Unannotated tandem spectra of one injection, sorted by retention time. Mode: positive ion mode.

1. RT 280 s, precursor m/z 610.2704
107.076 : 139
115.060 : 150
119.071 : 126
133.089 : 121
134.093 : 130
149.127 : 121
160.038 : 137
161.126 : 282
163.136 : 152
176.063 : 126
179.142 : 128
185.132 : 150
198.064 : 150
215.171 : 126
217.006 : 126
249.091 : 181
253.192 : 141
255.206 : 483
263.148 : 132
317.036 : 159
337.149 : 128
348.110 : 146
351.159 : 450
353.176 : 1000
354.176 : 565
355.170 : 185
365.152 : 159
379.288 : 199
429.117 : 128
436.740 : 128
452.961 : 128
477.262 : 196
535.258 : 177
552.258 : 150
557.224 : 349
558.230 : 210

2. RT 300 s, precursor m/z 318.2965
84.045 : 102
84.944 : 92
88.061 : 262
91.044 : 109
101.051 : 94
102.080 : 245
105.027 : 145
114.062 : 92
116.901 : 130
130.940 : 126
138.085 : 83
146.109 : 175
150.061 : 94
157.089 : 106
182.182 : 91
187.104 : 96
195.109 : 108
196.194 : 91
200.089 : 98
210.222 : 102
212.231 : 211
213.143 : 123
217.044 : 92
226.038 : 92
227.056 : 109
230.245 : 98
238.105 : 109
239.251 : 83
240.264 : 83
256.258 : 1000
257.266 : 398
258.263 : 87
258.915 : 96
299.290 : 96
300.287 : 81
318.296 : 344

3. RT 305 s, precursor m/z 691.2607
80.936 : 118
81.054 : 133
242.893 : 107
254.825 : 94
270.144 : 96
272.256 : 105
319.963 : 111
326.906 : 111
326.931 : 130
337.098 : 133
340.167 : 113
356.307 : 109
365.266 : 107
375.169 : 114
378.105 : 107
384.732 : 105
402.988 : 116
405.198 : 135
429.217 : 94
461.236 : 131
462.860 : 101
500.214 : 96
514.168 : 141
555.189 : 99
574.206 : 98
597.857 : 98
601.225 : 131
641.211 : 116
659.247 : 150
660.262 : 111
661.237 : 182
674.247 : 96
674.297 : 105
682.920 : 98
688.447 : 126
691.258 : 1000

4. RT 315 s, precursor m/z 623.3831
67.033 : 117
85.015 : 160
97.088 : 143
111.107 : 119
127.030 : 107
129.063 : 148
139.063 : 117
147.073 : 113
206.101 : 127
225.083 : 109
236.106 : 250
236.131 : 146
243.048 : 127
246.120 : 123
259.079 : 115
262.250 : 109
292.937 : 127
293.257 : 119
294.208 : 109
312.290 : 117
313.295 : 131
328.284 : 1000
329.285 : 186
329.335 : 115
330.294 : 121
337.099 : 176
348.986 : 131
368.150 : 125
412.990 : 115
436.898 : 148
472.320 : 193
490.337 : 277
491.346 : 250
540.972 : 109
566.297 : 115
621.313 : 188

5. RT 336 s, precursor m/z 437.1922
103.997 : 104
104.049 : 107
108.074 : 73
111.107 : 73
112.988 : 114
113.054 : 67
136.060 : 64
138.012 : 65
143.044 : 102
154.996 : 87
161.089 : 153
164.141 : 93
186.906 : 92
188.030 : 116
191.992 : 80
198.041 : 87
201.162 : 70
213.152 : 71
215.054 : 68
218.044 : 93
223.051 : 73
224.097 : 73
241.201 : 80
242.190 : 73
244.122 : 86
252.103 : 71
255.196 : 101
281.030 : 65
303.115 : 130
304.117 : 67
338.955 : 108
356.303 : 99
376.838 : 83
385.086 : 78
406.199 : 77
437.191 : 1000

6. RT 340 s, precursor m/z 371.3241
57.031 : 93
85.085 : 102
95.075 : 99
111.044 : 148
143.082 : 117
149.052 : 70
149.084 : 100
161.121 : 80
163.141 : 70
179.136 : 62
193.198 : 91
194.102 : 76
197.086 : 78
205.009 : 78
211.191 : 85
212.202 : 104
213.108 : 80
213.155 : 89
216.971 : 123
221.113 : 97
234.874 : 66
264.951 : 99
268.259 : 1000
269.261 : 229
270.270 : 123
278.984 : 74
299.135 : 91
320.091 : 55
325.197 : 80
351.139 : 61

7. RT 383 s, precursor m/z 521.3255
75.028 : 159
91.040 : 126
93.058 : 115
112.988 : 120
116.013 : 118
119.074 : 146
146.046 : 122
155.063 : 139
168.032 : 102
177.117 : 98
207.098 : 170
219.093 : 118
232.062 : 115
233.117 : 131
236.144 : 1000
236.195 : 120
237.149 : 170
238.145 : 105
247.000 : 98
261.021 : 157
263.122 : 135
265.042 : 96
281.104 : 126
335.232 : 100
341.095 : 124
371.137 : 142
375.222 : 98
383.138 : 150
394.059 : 102
396.177 : 122
419.173 : 109
436.965 : 115
443.144 : 109
461.393 : 111
504.363 : 170
504.473 : 113

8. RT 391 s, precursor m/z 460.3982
83.073 : 91
105.060 : 126
105.121 : 109
123.068 : 108
125.929 : 154
129.059 : 109
144.068 : 135
144.089 : 109
163.134 : 63
167.011 : 108
168.115 : 83
191.980 : 108
211.200 : 65
211.969 : 78
236.143 : 95
276.814 : 63
301.012 : 54
308.183 : 65
315.226 : 61
327.085 : 74
331.233 : 70
335.068 : 56
340.185 : 98
341.183 : 69
343.213 : 141
359.205 : 95
386.265 : 72
396.791 : 96
399.210 : 58
402.178 : 78
414.275 : 65
419.176 : 54
432.186 : 96
457.329 : 74
458.370 : 35
460.398 : 1000

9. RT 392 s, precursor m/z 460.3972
100.099 : 98
101.105 : 85
109.056 : 106
123.033 : 82
125.925 : 82
125.943 : 91
128.939 : 88
144.089 : 92
158.921 : 66
159.106 : 92
161.121 : 65
168.081 : 95
173.129 : 75
178.111 : 95
178.990 : 85
184.071 : 65
184.119 : 80
192.108 : 72
219.155 : 91
255.126 : 124
258.228 : 101
269.135 : 99
272.104 : 72
272.974 : 91
280.044 : 112
296.059 : 83
317.999 : 88
319.174 : 68
325.147 : 95
345.049 : 99
347.032 : 93
362.150 : 76
365.148 : 101
405.158 : 86
431.092 : 93
460.399 : 1000

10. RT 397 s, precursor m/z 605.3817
107.033 : 37
108.078 : 35
111.075 : 45
116.079 : 40
125.927 : 36
136.108 : 37
145.073 : 54
149.016 : 37
149.125 : 34
150.027 : 43
168.954 : 36
185.124 : 42
193.109 : 37
201.157 : 43
214.172 : 34
217.152 : 38
218.102 : 36
222.134 : 45
228.998 : 40
234.040 : 42
239.765 : 41
251.094 : 35
257.768 : 45
269.151 : 39
273.109 : 40
288.234 : 43
293.005 : 38
301.138 : 1000
302.082 : 53
302.143 : 198
326.219 : 35
327.227 : 202
328.230 : 43
342.153 : 40
364.856 : 36
397.183 : 43

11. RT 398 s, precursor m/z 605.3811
125.925 : 57
135.067 : 33
141.079 : 34
149.012 : 30
151.029 : 27
178.158 : 29
181.850 : 36
200.032 : 28
211.107 : 30
213.003 : 29
217.149 : 41
222.947 : 28
236.143 : 33
241.078 : 28
242.187 : 28
245.077 : 48
251.882 : 30
281.003 : 43
283.117 : 29
285.124 : 30
287.224 : 34
288.230 : 38
297.099 : 32
301.138 : 1000
302.140 : 231
319.097 : 61
319.154 : 30
320.251 : 29
323.110 : 28
327.226 : 150
327.272 : 27
343.180 : 27
355.088 : 28
376.274 : 28
385.289 : 27
401.250 : 32

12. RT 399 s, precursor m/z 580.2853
95.003 : 95
109.085 : 83
145.093 : 82
147.068 : 80
155.048 : 125
158.100 : 83
159.069 : 74
159.107 : 98
167.101 : 80
169.091 : 96
171.110 : 90
176.198 : 83
193.104 : 90
213.038 : 74
221.157 : 109
223.086 : 93
225.068 : 90
239.235 : 74
248.997 : 96
279.150 : 86
289.704 : 77
291.116 : 76
300.164 : 76
301.137 : 1000
301.223 : 80
302.137 : 633
317.269 : 77
323.041 : 80
353.263 : 720
354.267 : 165
379.203 : 77
395.259 : 122
397.214 : 80
397.285 : 108
443.274 : 102
446.124 : 79

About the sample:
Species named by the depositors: Porites
MS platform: maXis
Method: maXis QTOF
Dataset: Coral Interface Metabolomics
Keywords: Coral
Accession: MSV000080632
